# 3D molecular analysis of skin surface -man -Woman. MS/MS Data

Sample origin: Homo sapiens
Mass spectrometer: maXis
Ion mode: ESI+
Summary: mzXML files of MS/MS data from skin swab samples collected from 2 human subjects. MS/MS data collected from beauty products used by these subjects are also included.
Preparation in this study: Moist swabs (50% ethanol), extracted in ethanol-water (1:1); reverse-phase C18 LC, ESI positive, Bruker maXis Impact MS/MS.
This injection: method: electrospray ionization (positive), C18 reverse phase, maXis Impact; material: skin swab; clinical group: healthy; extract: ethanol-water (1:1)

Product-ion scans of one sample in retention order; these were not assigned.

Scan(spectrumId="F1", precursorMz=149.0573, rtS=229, peak_list=[(105.032, 360), (109.099, 431), (124.050, 400), (130.006, 344), (132.004, 304), (138.854, 368), (149.060, 999)])

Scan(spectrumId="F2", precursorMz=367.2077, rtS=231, peak_list=[(83.984, 126), (103.056, 149), (150.886, 160), (175.067, 108), (190.056, 111), (191.171, 106), (202.171, 116), (243.256, 131), (251.121, 173), (253.199, 108), (254.166, 162), (265.140, 131), (294.147, 180), (309.162, 183), (310.178, 118), (349.194, 178), (351.205, 113), (362.761, 113), (364.142, 136), (365.137, 924), (365.192, 322), (367.205, 999)])

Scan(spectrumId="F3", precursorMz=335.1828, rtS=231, peak_list=[(125.154, 390), (147.126, 234), (171.100, 492), (199.025, 437), (199.070, 328), (211.079, 359), (225.107, 351), (232.112, 351), (239.077, 359), (257.100, 273), (275.134, 265), (292.146, 328), (308.078, 328), (317.217, 265), (318.207, 312), (319.159, 320), (319.184, 312), (323.111, 343), (333.134, 328), (333.161, 710), (333.192, 320), (335.185, 999)])

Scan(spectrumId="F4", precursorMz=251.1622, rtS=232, peak_list=[(89.969, 39), (124.085, 152), (137.093, 155), (155.101, 171), (172.116, 136), (182.058, 214), (189.105, 206), (193.978, 155), (195.107, 198), (207.102, 132), (207.142, 163), (209.120, 167), (210.897, 171), (232.170, 128), (233.165, 47), (234.032, 117), (237.170, 148), (249.086, 124), (249.139, 334), (251.160, 999)])

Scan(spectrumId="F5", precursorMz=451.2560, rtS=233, peak_list=[(170.125, 218), (193.128, 203), (214.117, 282), (220.062, 218), (235.090, 277), (236.138, 237), (238.109, 297), (249.147, 208), (250.102, 213), (269.027, 247), (291.113, 272), (293.090, 237), (306.104, 228), (391.200, 218), (393.240, 396), (420.124, 223), (431.236, 213), (435.275, 247), (445.928, 272), (449.214, 213), (449.255, 386), (451.254, 999)])

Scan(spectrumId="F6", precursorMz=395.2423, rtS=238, peak_list=[(171.063, 135), (212.121, 182), (217.128, 168), (221.155, 131), (223.066, 131), (253.076, 151), (268.130, 138), (311.005, 151), (335.065, 141), (337.160, 141), (338.232, 151), (363.057, 138), (369.234, 145), (371.145, 145), (375.263, 145), (376.154, 256), (376.239, 165), (377.243, 135), (378.094, 165), (393.192, 999), (393.220, 333), (395.240, 235)])

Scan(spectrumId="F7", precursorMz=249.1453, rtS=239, peak_list=[(76.916, 74), (82.924, 83), (95.086, 98), (121.071, 80), (135.050, 120), (137.095, 83), (137.149, 54), (157.103, 39), (173.926, 35), (189.130, 83), (191.108, 93), (201.077, 93), (205.065, 48), (209.944, 82), (216.103, 93), (223.955, 87), (236.867, 33), (246.273, 74), (247.128, 228), (249.147, 999)])

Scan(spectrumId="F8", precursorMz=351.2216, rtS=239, peak_list=[(105.980, 272), (157.030, 389), (181.093, 286), (193.011, 389), (213.044, 323), (223.137, 382), (234.816, 404), (252.120, 294), (257.189, 301), (272.082, 455), (281.142, 301), (289.916, 301), (303.093, 294), (314.960, 294), (328.154, 353), (331.030, 345), (331.204, 286), (334.155, 301), (335.149, 286), (346.770, 309), (349.160, 485), (349.197, 999)])

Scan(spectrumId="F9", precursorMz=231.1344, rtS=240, peak_list=[(122.917, 97), (135.048, 725), (143.112, 306), (169.127, 693), (190.048, 999), (197.033, 822), (211.079, 516), (229.159, 322), (229.217, 758)])

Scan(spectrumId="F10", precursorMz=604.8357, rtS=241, peak_list=[(191.092, 781), (209.117, 765), (215.088, 718), (229.883, 750), (244.126, 687), (255.100, 702), (261.124, 733), (266.035, 702), (295.069, 796), (305.154, 843), (375.047, 750), (377.178, 702), (384.109, 750), (489.965, 671), (490.173, 765), (491.778, 702), (553.697, 781), (554.180, 827), (559.699, 702), (575.532, 702), (601.878, 890), (602.865, 999)])

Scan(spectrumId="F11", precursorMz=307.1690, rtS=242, peak_list=[(81.881, 398), (94.104, 449), (108.109, 364), (131.049, 999), (148.988, 364), (159.082, 423), (163.043, 415), (171.092, 390), (173.097, 449), (185.152, 347), (187.117, 364), (189.127, 347), (190.134, 440), (205.162, 457), (214.129, 423), (228.960, 474), (275.071, 347), (286.109, 339), (289.137, 347), (290.177, 449), (305.125, 390), (305.148, 466)])

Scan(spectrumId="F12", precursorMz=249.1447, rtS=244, peak_list=[(92.025, 132), (101.041, 138), (105.035, 145), (115.050, 82), (133.098, 38), (134.907, 85), (140.982, 113), (142.955, 44), (149.102, 107), (151.153, 119), (153.874, 151), (155.806, 116), (160.048, 88), (171.029, 94), (201.139, 151), (224.262, 201), (229.081, 104), (241.991, 85), (247.135, 119), (249.146, 999)])

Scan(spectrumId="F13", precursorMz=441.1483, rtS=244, peak_list=[(123.045, 291), (143.088, 228), (179.146, 266), (211.076, 272), (231.134, 278), (237.087, 329), (255.157, 322), (263.203, 247), (274.942, 373), (280.158, 367), (283.151, 253), (284.177, 272), (296.260, 221), (321.075, 461), (321.172, 278), (332.088, 215), (339.129, 234), (372.243, 278), (384.199, 411), (439.233, 405), (439.286, 253), (441.153, 999)])

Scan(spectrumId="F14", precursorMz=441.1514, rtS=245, peak_list=[(109.030, 170), (135.075, 166), (146.091, 224), (173.121, 174), (175.072, 187), (207.110, 191), (233.077, 166), (238.179, 199), (265.092, 216), (301.801, 195), (329.103, 162), (329.143, 174), (338.997, 191), (357.131, 162), (365.203, 174), (398.181, 166), (406.774, 195), (414.108, 220), (438.253, 240), (439.243, 299), (439.279, 257), (441.149, 999)])

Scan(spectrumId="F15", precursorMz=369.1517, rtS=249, peak_list=[(159.072, 71), (175.161, 78), (203.057, 87), (220.085, 115), (223.095, 76), (225.103, 83), (231.146, 99), (247.881, 73), (251.773, 117), (254.061, 85), (271.206, 94), (281.776, 119), (295.144, 108), (328.139, 129), (331.189, 92), (349.198, 110), (363.038, 87), (365.686, 85), (366.207, 76), (367.152, 92), (367.205, 101), (369.150, 999)])

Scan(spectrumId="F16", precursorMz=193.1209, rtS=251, peak_list=[(119.090, 184), (133.082, 231), (137.093, 231), (149.097, 205), (152.109, 210), (152.957, 63), (176.931, 152), (177.108, 210), (193.118, 999)])

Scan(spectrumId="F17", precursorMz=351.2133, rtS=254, peak_list=[(95.872, 62), (127.076, 49), (127.110, 49), (148.090, 48), (157.173, 71), (184.094, 56), (211.134, 56), (233.965, 55), (255.093, 69), (257.126, 52), (260.176, 60), (265.132, 56), (276.135, 63), (283.070, 60), (309.159, 52), (317.164, 56), (328.724, 62), (340.119, 65), (348.967, 52), (349.152, 143), (349.199, 220), (351.214, 999)])

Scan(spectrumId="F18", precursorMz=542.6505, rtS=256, peak_list=[(178.978, 551), (225.112, 517), (243.163, 586), (270.832, 540), (272.824, 597), (273.127, 528), (309.684, 517), (314.211, 666), (410.233, 666), (417.314, 517), (439.279, 643), (480.975, 574), (482.273, 517), (498.492, 999), (500.980, 689), (509.991, 563), (520.213, 597), (520.463, 528), (522.668, 528), (535.951, 528), (540.625, 586), (540.974, 724)])

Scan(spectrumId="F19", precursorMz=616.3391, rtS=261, peak_list=[(113.065, 410), (152.087, 350), (196.082, 373), (210.118, 350), (261.176, 358), (349.195, 395), (353.294, 320), (388.150, 328), (457.209, 313), (461.290, 418), (466.288, 350), (508.294, 343), (536.159, 432), (567.704, 418), (609.014, 336), (613.694, 410), (613.997, 440), (614.322, 306), (614.357, 745), (614.675, 365), (614.720, 328), (616.340, 999)])

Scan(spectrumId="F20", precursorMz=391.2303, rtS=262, peak_list=[(139.072, 463), (148.969, 445), (150.032, 372), (167.035, 382), (168.103, 363), (183.102, 363), (216.114, 500), (217.140, 608), (227.121, 527), (232.140, 409), (245.131, 681), (247.049, 382), (262.120, 963), (301.228, 418), (333.657, 445), (355.211, 736), (373.224, 999), (374.231, 645), (375.256, 382), (384.203, 382), (389.189, 681), (389.248, 409)])

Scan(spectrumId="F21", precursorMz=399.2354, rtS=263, peak_list=[(97.103, 121), (129.078, 117), (183.102, 161), (187.077, 172), (201.114, 172), (218.167, 205), (247.130, 117), (266.182, 194), (270.184, 121), (273.795, 139), (276.135, 121), (328.132, 176), (343.147, 117), (351.220, 154), (371.191, 139), (379.129, 128), (379.280, 128), (381.251, 117), (393.114, 187), (397.153, 146), (397.189, 150), (399.233, 999)])

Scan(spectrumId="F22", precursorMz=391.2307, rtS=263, peak_list=[(113.038, 297), (143.117, 228), (149.030, 314), (175.059, 257), (205.085, 251), (227.118, 240), (245.140, 314), (247.130, 308), (251.157, 268), (262.118, 354), (275.130, 257), (327.167, 263), (343.247, 257), (344.147, 234), (355.228, 320), (368.840, 245), (373.223, 999), (373.292, 245), (374.225, 274), (375.275, 268), (377.197, 240), (389.206, 354)])

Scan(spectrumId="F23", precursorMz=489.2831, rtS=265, peak_list=[(135.041, 143), (139.112, 146), (161.094, 153), (167.106, 160), (171.798, 160), (186.122, 173), (207.105, 150), (251.158, 394), (252.154, 150), (261.109, 999), (262.108, 306), (268.062, 146), (303.092, 163), (331.168, 187), (371.106, 146), (399.178, 143), (407.167, 160), (415.259, 166), (443.075, 163), (470.910, 184), (481.272, 194), (487.585, 150)])

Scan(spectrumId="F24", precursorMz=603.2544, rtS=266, peak_list=[(137.058, 271), (161.094, 258), (203.117, 337), (231.091, 344), (261.109, 311), (307.132, 344), (331.103, 251), (345.171, 251), (363.076, 238), (364.192, 284), (365.138, 999), (370.157, 324), (374.077, 278), (387.162, 324), (394.176, 245), (397.205, 291), (447.232, 271), (453.954, 351), (468.254, 331), (487.735, 304), (501.149, 417), (523.351, 291)])

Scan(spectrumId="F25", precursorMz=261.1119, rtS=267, peak_list=[(125.016, 125), (132.993, 80), (135.140, 90), (147.844, 87), (177.124, 125), (208.798, 111), (219.174, 151), (223.090, 101), (227.091, 117), (241.076, 77), (245.150, 87), (259.118, 106), (261.108, 999)])

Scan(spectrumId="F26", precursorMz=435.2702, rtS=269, peak_list=[(103.943, 323), (112.028, 470), (153.095, 294), (164.051, 331), (183.064, 360), (191.114, 345), (229.129, 338), (233.071, 345), (261.123, 294), (263.939, 397), (287.090, 301), (289.222, 331), (303.203, 301), (310.844, 470), (343.335, 331), (395.948, 338), (399.222, 360), (403.137, 301), (414.206, 360), (416.254, 338), (433.255, 345), (435.268, 999)])

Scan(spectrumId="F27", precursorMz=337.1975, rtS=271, peak_list=[(188.178, 629), (223.122, 191), (239.090, 698), (241.196, 274), (243.048, 451), (251.022, 383), (253.003, 643), (257.170, 684), (264.752, 506), (293.028, 424), (302.224, 493), (311.069, 588), (319.181, 629), (335.180, 616), (335.233, 479), (337.193, 999)])

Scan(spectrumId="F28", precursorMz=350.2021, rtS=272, peak_list=[(145.071, 294), (147.984, 268), (160.993, 393), (171.097, 312), (191.108, 500), (197.151, 402), (221.114, 366), (224.951, 250), (259.935, 259), (260.186, 276), (263.164, 294), (279.149, 357), (286.025, 348), (287.012, 285), (294.215, 402), (314.081, 393), (315.119, 268), (316.187, 330), (321.029, 285), (332.230, 285), (348.224, 428), (350.199, 999)])

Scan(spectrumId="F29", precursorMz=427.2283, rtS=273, peak_list=[(94.869, 56), (107.073, 66), (135.080, 53), (186.911, 57), (203.117, 60), (213.068, 61), (223.095, 60), (239.083, 60), (262.119, 110), (270.138, 54), (277.115, 67), (323.176, 54), (341.678, 57), (351.213, 60), (364.199, 61), (366.147, 60), (390.470, 63), (420.377, 71), (421.014, 56), (425.218, 110), (425.295, 56), (427.227, 999)])

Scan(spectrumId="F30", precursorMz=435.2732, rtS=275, peak_list=[(82.079, 327), (134.067, 274), (149.056, 280), (151.116, 280), (191.103, 303), (193.133, 309), (209.074, 262), (261.111, 285), (275.157, 262), (292.211, 303), (293.213, 351), (294.055, 256), (301.090, 274), (322.079, 309), (327.657, 333), (330.853, 250), (335.179, 262), (420.161, 268), (433.238, 458), (433.248, 500), (433.728, 315), (435.267, 999)])

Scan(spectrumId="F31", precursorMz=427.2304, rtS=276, peak_list=[(145.002, 96), (160.991, 72), (173.105, 77), (181.066, 74), (181.088, 86), (185.122, 79), (221.156, 74), (224.134, 93), (240.900, 89), (261.115, 161), (275.884, 77), (285.124, 70), (291.198, 69), (296.212, 69), (341.100, 74), (343.889, 70), (346.288, 67), (348.161, 93), (370.023, 70), (425.254, 110), (425.301, 69), (427.229, 999)])

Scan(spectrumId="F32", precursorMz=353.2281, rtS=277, peak_list=[(178.124, 141), (183.126, 159), (192.133, 120), (200.975, 150), (221.117, 117), (226.102, 161), (233.147, 117), (239.083, 135), (241.193, 114), (249.008, 174), (257.844, 155), (261.147, 138), (279.163, 138), (309.092, 120), (310.125, 120), (317.189, 144), (318.665, 168), (327.222, 129), (335.193, 138), (337.171, 117), (351.223, 296), (353.228, 999)])

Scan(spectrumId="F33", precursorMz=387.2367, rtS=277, peak_list=[(135.041, 892), (174.059, 660), (186.933, 927), (189.119, 892), (199.131, 821), (201.094, 767), (209.048, 803), (240.082, 731), (275.213, 892), (283.057, 749), (295.185, 731), (295.220, 749), (355.159, 785), (358.128, 910), (359.154, 731), (367.251, 749), (369.142, 838), (371.206, 696), (375.757, 660), (385.171, 892), (385.243, 999), (385.296, 767)])

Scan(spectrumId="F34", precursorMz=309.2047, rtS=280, peak_list=[(79.000, 243), (138.985, 250), (150.117, 297), (167.101, 101), (167.168, 101), (169.065, 223), (170.016, 283), (185.006, 230), (208.040, 142), (209.155, 250), (210.123, 230), (229.120, 230), (243.098, 270), (247.171, 149), (271.170, 223), (273.087, 364), (291.202, 236), (303.075, 263), (307.151, 344), (307.193, 182), (309.201, 999)])

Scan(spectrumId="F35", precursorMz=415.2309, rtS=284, peak_list=[(99.041, 141), (125.096, 290), (140.925, 200), (145.062, 137), (167.065, 141), (167.106, 152), (171.101, 267), (209.786, 182), (225.152, 197), (245.076, 152), (261.118, 141), (263.090, 163), (310.118, 186), (335.088, 171), (387.111, 141), (397.225, 134), (403.893, 215), (405.262, 200), (413.203, 219), (413.256, 175), (413.283, 167), (415.229, 999)])

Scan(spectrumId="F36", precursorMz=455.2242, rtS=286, peak_list=[(170.993, 34), (172.117, 27), (229.090, 33), (231.085, 42), (239.122, 191), (240.130, 41), (271.173, 31), (288.112, 40), (335.809, 27), (344.136, 33), (370.310, 30), (384.453, 37), (395.062, 31), (413.481, 34), (423.673, 28), (435.030, 40), (439.187, 38), (450.260, 29), (453.256, 36), (453.297, 33), (453.365, 33), (455.227, 999)])

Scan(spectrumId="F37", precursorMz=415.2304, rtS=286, peak_list=[(97.103, 136), (165.131, 182), (186.125, 164), (190.119, 139), (217.087, 133), (220.130, 130), (220.937, 136), (224.176, 130), (227.125, 266), (241.107, 158), (261.156, 142), (265.140, 145), (279.193, 176), (305.203, 136), (309.131, 142), (347.144, 145), (359.199, 130), (362.238, 145), (369.139, 130), (413.268, 229), (413.312, 173), (415.233, 999)])

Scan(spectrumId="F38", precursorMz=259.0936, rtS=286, peak_list=[(122.003, 685), (126.100, 642), (135.115, 657), (184.876, 300), (203.074, 542), (209.002, 400), (219.083, 614), (236.095, 742), (247.972, 471), (257.113, 614), (257.253, 628), (259.093, 999)])

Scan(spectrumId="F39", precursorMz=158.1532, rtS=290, peak_list=[(94.066, 486), (110.936, 225), (139.107, 450), (141.098, 288), (158.156, 999)])

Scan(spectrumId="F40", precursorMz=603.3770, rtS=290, peak_list=[(92.857, 432), (126.097, 509), (225.107, 413), (227.133, 519), (245.142, 605), (259.137, 442), (289.144, 413), (323.151, 461), (335.142, 461), (337.118, 423), (347.181, 807), (365.138, 999), (375.215, 451), (377.193, 480), (401.193, 413), (437.221, 500), (533.324, 471), (585.950, 451), (586.239, 461), (588.284, 480), (594.785, 461), (603.373, 653)])

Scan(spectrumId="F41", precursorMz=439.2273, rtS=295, peak_list=[(157.063, 301), (182.050, 315), (197.229, 260), (305.175, 349), (307.146, 280), (323.155, 308), (327.225, 315), (375.236, 280), (377.182, 253), (379.137, 274), (381.193, 287), (389.174, 349), (391.179, 370), (403.265, 438), (406.232, 260), (419.276, 267), (430.724, 294), (431.782, 280), (436.274, 650), (437.046, 274), (437.214, 999), (437.243, 342)])

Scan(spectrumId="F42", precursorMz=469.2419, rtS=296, peak_list=[(119.071, 250), (125.058, 231), (125.096, 231), (133.105, 262), (136.116, 244), (143.072, 219), (195.080, 219), (215.129, 262), (219.142, 287), (236.040, 293), (247.168, 256), (333.109, 325), (345.163, 269), (363.205, 337), (369.070, 281), (373.161, 237), (379.264, 212), (386.070, 287), (415.207, 256), (451.231, 212), (467.232, 999), (467.313, 244)])

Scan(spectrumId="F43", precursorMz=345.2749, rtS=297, peak_list=[(106.037, 313), (149.090, 244), (154.131, 259), (157.955, 84), (162.064, 236), (163.073, 717), (167.068, 214), (179.111, 328), (201.145, 130), (204.108, 374), (207.094, 297), (226.216, 496), (227.121, 275), (227.220, 435), (233.087, 259), (257.107, 221), (267.157, 160), (289.076, 442), (327.225, 374), (342.893, 412), (343.203, 366), (345.272, 999)])

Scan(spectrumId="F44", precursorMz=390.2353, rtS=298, peak_list=[(95.117, 216), (105.066, 162), (107.083, 158), (110.063, 170), (149.025, 139), (189.086, 201), (209.072, 193), (213.001, 177), (231.198, 181), (232.161, 189), (266.312, 158), (311.173, 154), (318.006, 147), (321.165, 139), (334.061, 170), (335.201, 147), (344.218, 135), (353.190, 139), (357.196, 170), (361.300, 135), (388.181, 193), (390.240, 999)])

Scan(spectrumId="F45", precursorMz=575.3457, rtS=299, peak_list=[(179.069, 612), (179.106, 360), (243.132, 369), (263.122, 477), (279.170, 423), (333.084, 369), (337.103, 999), (337.212, 396), (355.055, 396), (365.162, 369), (379.928, 423), (401.166, 495), (453.679, 396), (483.144, 369), (497.511, 369), (501.377, 369), (509.772, 414), (513.310, 405), (556.315, 765), (558.166, 414), (560.364, 423), (573.302, 540)])

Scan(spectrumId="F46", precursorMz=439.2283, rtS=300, peak_list=[(95.084, 492), (189.086, 520), (203.092, 492), (207.059, 534), (210.178, 520), (219.133, 643), (221.108, 356), (261.118, 588), (266.172, 739), (268.874, 616), (275.124, 766), (285.104, 753), (311.227, 274), (327.164, 739), (365.694, 739), (379.207, 629), (383.248, 520), (397.066, 534), (436.298, 534), (437.196, 301), (437.259, 451), (437.289, 999)])

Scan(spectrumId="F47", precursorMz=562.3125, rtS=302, peak_list=[(161.135, 999), (196.082, 723), (203.140, 999), (207.131, 706), (210.094, 775), (250.042, 758), (251.123, 741), (281.182, 844), (307.160, 758), (317.133, 896), (335.183, 689), (379.203, 793), (390.235, 689), (491.178, 706), (501.198, 758), (505.319, 775), (517.354, 758), (526.301, 827), (539.025, 723), (540.126, 758), (550.635, 930), (559.549, 844)])

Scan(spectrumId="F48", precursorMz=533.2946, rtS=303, peak_list=[(109.101, 305), (125.060, 383), (149.092, 354), (177.092, 312), (186.095, 298), (209.048, 312), (211.175, 283), (261.104, 397), (281.182, 340), (288.079, 298), (343.147, 283), (355.141, 305), (373.180, 305), (387.226, 305), (399.250, 298), (467.277, 432), (484.190, 290), (511.516, 354), (530.318, 312), (530.368, 361), (531.303, 999), (533.303, 949)])

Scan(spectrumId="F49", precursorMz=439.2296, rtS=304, peak_list=[(151.023, 201), (154.888, 219), (158.065, 205), (162.172, 232), (163.076, 165), (174.935, 254), (210.195, 227), (227.121, 245), (231.097, 147), (242.010, 178), (243.098, 178), (245.054, 147), (265.195, 156), (267.166, 165), (365.104, 134), (407.259, 232), (419.182, 138), (423.218, 236), (432.158, 174), (436.293, 192), (437.221, 138), (439.227, 999)])

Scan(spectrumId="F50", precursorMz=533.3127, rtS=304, peak_list=[(184.075, 225), (208.936, 220), (223.217, 257), (235.090, 215), (244.201, 225), (244.275, 225), (246.755, 188), (272.046, 206), (277.187, 229), (369.242, 225), (370.252, 202), (381.084, 197), (397.240, 197), (417.243, 188), (444.257, 238), (477.307, 243), (511.768, 188), (530.280, 229), (531.193, 206), (531.286, 321), (531.725, 192), (533.317, 999)])

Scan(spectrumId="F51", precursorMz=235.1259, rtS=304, peak_list=[(83.112, 359), (99.982, 281), (134.071, 327), (174.099, 372), (175.077, 222), (183.067, 222), (197.039, 170), (208.045, 300), (210.083, 144), (233.081, 999), (233.144, 248)])

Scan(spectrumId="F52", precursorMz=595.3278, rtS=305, peak_list=[(93.068, 412), (148.049, 421), (163.078, 386), (238.084, 438), (247.127, 386), (305.204, 412), (311.185, 403), (326.044, 386), (339.205, 570), (341.163, 394), (377.216, 456), (409.266, 377), (421.275, 430), (432.216, 421), (467.690, 377), (469.266, 359), (567.272, 359), (575.703, 359), (576.272, 394), (579.357, 430), (592.549, 464), (593.332, 999)])

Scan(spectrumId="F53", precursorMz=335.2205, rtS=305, peak_list=[(109.101, 543), (128.058, 648), (158.964, 666), (163.068, 333), (163.114, 683), (167.101, 683), (171.079, 876), (190.039, 631), (206.098, 420), (207.111, 719), (219.094, 771), (225.145, 648), (237.112, 824), (241.100, 631), (241.230, 719), (285.117, 473), (298.161, 648), (301.179, 806), (333.148, 561), (333.174, 788), (333.209, 999), (335.225, 508)])

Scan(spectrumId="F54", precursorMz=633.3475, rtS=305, peak_list=[(160.996, 192), (170.990, 188), (203.055, 227), (209.051, 201), (217.055, 196), (226.099, 188), (241.125, 188), (245.138, 188), (275.091, 179), (290.275, 253), (307.111, 179), (333.156, 192), (364.154, 236), (391.204, 205), (489.054, 183), (499.234, 205), (505.865, 175), (580.341, 188), (618.124, 205), (631.264, 227), (631.351, 436), (633.352, 999)])

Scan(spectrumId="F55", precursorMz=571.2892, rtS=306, peak_list=[(125.094, 240), (149.888, 278), (167.140, 166), (175.093, 187), (201.083, 178), (211.154, 170), (269.926, 195), (307.139, 178), (317.111, 170), (341.240, 174), (365.134, 191), (369.093, 174), (373.084, 191), (403.677, 199), (410.262, 228), (415.284, 174), (455.206, 203), (546.206, 191), (549.197, 211), (556.286, 187), (569.261, 999), (569.778, 207)])

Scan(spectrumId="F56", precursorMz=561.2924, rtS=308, peak_list=[(107.081, 731), (123.034, 910), (143.088, 999), (147.075, 803), (192.854, 767), (206.095, 856), (208.080, 928), (231.119, 820), (253.124, 731), (270.047, 749), (286.217, 874), (336.174, 767), (337.105, 999), (339.214, 928), (370.168, 874), (397.213, 731), (431.261, 714), (451.266, 910), (465.305, 714), (477.278, 731), (508.254, 696), (558.264, 714)])

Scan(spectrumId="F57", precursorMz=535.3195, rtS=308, peak_list=[(89.960, 259), (149.049, 303), (220.100, 341), (245.119, 285), (253.215, 285), (279.948, 278), (295.186, 259), (297.118, 285), (307.199, 266), (416.266, 272), (433.297, 303), (435.276, 291), (477.292, 417), (477.786, 303), (479.354, 303), (503.897, 348), (515.224, 278), (516.413, 386), (533.278, 752), (533.312, 999), (533.385, 266), (535.326, 594)])

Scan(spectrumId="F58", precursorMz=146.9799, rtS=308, peak_list=[(83.072, 879), (103.958, 799), (105.912, 739), (123.966, 439), (131.959, 799), (134.041, 919), (134.085, 999), (144.983, 859), (146.981, 859)])

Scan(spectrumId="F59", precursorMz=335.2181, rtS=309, peak_list=[(101.890, 339), (145.071, 293), (163.104, 348), (170.019, 293), (181.056, 302), (212.142, 367), (223.130, 449), (233.738, 358), (245.085, 467), (252.813, 422), (253.142, 385), (254.084, 449), (273.111, 403), (273.170, 449), (301.214, 321), (302.798, 513), (316.282, 394), (317.207, 367), (317.289, 358), (320.195, 486), (333.207, 330), (335.216, 999)])

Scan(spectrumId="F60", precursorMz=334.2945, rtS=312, peak_list=[(108.099, 91), (109.096, 75), (124.996, 91), (155.136, 65), (165.126, 84), (173.823, 72), (201.133, 80), (223.096, 63), (225.229, 68), (233.220, 72), (254.242, 65), (256.791, 62), (275.130, 84), (281.175, 92), (293.778, 65), (295.090, 75), (297.237, 67), (298.272, 133), (315.731, 86), (316.285, 464), (317.290, 115), (334.294, 999)])

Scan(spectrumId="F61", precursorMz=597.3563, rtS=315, peak_list=[(135.831, 202), (162.880, 217), (182.085, 241), (211.108, 221), (250.181, 236), (266.139, 226), (288.275, 236), (294.242, 217), (309.148, 241), (312.900, 217), (320.195, 231), (350.200, 231), (406.092, 207), (417.148, 231), (439.237, 202), (541.310, 256), (545.188, 207), (574.983, 271), (579.346, 212), (595.197, 212), (595.342, 350), (597.356, 999)])

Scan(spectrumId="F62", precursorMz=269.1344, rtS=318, peak_list=[(109.103, 109), (114.963, 81), (121.101, 88), (135.113, 109), (136.925, 93), (147.046, 95), (168.093, 124), (175.077, 95), (195.105, 86), (213.070, 81), (229.171, 90), (229.228, 88), (234.157, 112), (237.222, 81), (248.095, 105), (251.205, 97), (254.254, 102), (259.153, 105), (267.095, 95), (267.151, 285), (267.219, 88), (269.134, 999)])

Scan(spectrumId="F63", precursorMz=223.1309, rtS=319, peak_list=[(131.989, 269), (132.049, 330), (146.843, 52), (147.121, 452), (149.026, 382), (149.058, 417), (150.171, 374), (161.094, 348), (165.079, 513), (177.050, 321), (178.063, 339), (179.106, 348), (182.954, 261), (183.957, 278), (203.140, 374), (220.233, 321), (221.052, 156), (221.123, 243), (221.167, 408), (221.191, 252), (223.128, 999)])
